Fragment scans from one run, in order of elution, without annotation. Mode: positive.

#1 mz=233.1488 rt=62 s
(204.9463,100)
(194.9516,33)
(188.9728,19)
(186.9388,33)
(180.9199,19)
(174.9879,59)
(168.9243,20)
(158.9964,19)
(132.0149,55)
(84.9644,21)

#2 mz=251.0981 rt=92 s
(248.9367,10)
(234.9500,100)
(216.9350,10)
(212.9462,7)
(208.9247,8)
(198.9286,23)
(193.0410,7)
(174.9904,14)
(87.0134,8)
(84.0867,14)

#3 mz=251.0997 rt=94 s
(248.9414,6)
(234.9510,100)
(216.9319,11)
(198.9307,21)
(180.9247,6)
(179.0921,6)
(133.0649,6)
(118.0724,6)
(115.9811,6)
(108.0483,7)

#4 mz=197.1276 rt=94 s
(194.9965,16)
(192.9854,19)
(190.9766,9)
(176.9780,11)
(175.9734,13)
(174.9741,100)
(156.9671,11)
(138.9552,13)
(137.9318,7)
(128.0507,7)

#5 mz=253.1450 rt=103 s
(236.9474,8)
(234.9504,100)
(216.9423,30)
(208.9283,12)
(198.9308,24)
(188.9702,11)
(180.9163,8)
(174.9881,13)
(154.0559,7)
(144.0728,9)

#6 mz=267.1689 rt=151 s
(179.0730,3)
(138.0655,14)
(137.0628,100)
(136.0628,2)
(130.0651,2)
(123.0451,2)
(122.0417,12)
(95.0507,2)
(94.0451,7)
(85.0171,2)

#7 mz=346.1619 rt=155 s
(346.1619,100)
(286.1455,21)
(285.1334,52)
(246.1123,23)
(216.1061,7)
(186.0942,15)
(185.0830,10)
(182.0780,8)
(168.0831,12)
(86.0391,9)

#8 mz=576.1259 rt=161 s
(416.0848,18)
(415.0810,39)
(397.0699,23)
(345.1113,19)
(272.0441,41)
(254.0338,100)
(236.0207,19)
(228.0550,42)
(218.0118,17)
(210.0458,27)

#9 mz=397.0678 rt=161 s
(254.0324,39)
(236.0233,15)
(229.0603,12)
(228.0542,100)
(210.0452,93)
(192.0331,40)
(174.0253,47)
(120.0862,16)
(110.0757,14)
(84.0861,13)

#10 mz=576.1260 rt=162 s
(415.0775,35)
(397.0679,16)
(345.1141,17)
(327.0992,12)
(272.0451,49)
(254.0345,100)
(236.0224,17)
(228.0560,46)
(210.0435,22)
(192.0329,12)

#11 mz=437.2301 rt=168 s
(435.2999,22)
(271.2135,16)
(231.0471,10)
(230.0440,100)
(208.0591,29)
(191.0696,28)
(175.1187,10)
(171.1129,8)
(147.1141,12)
(110.0735,10)

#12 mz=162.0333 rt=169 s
(145.0490,19)
(144.0475,56)
(134.0626,42)
(133.0553,10)
(117.0565,16)
(116.0527,100)
(106.0681,8)
(105.0611,7)
(104.0537,12)
(89.0446,32)

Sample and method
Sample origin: Mus musculus
Instrument: maXis 4G
Treatment: vehicle
Material: feces
Time: time point 3
Extract: methanol-water (7:3)
Study: Bile acids gavage experiment
Tags: bile acids, mice
Repository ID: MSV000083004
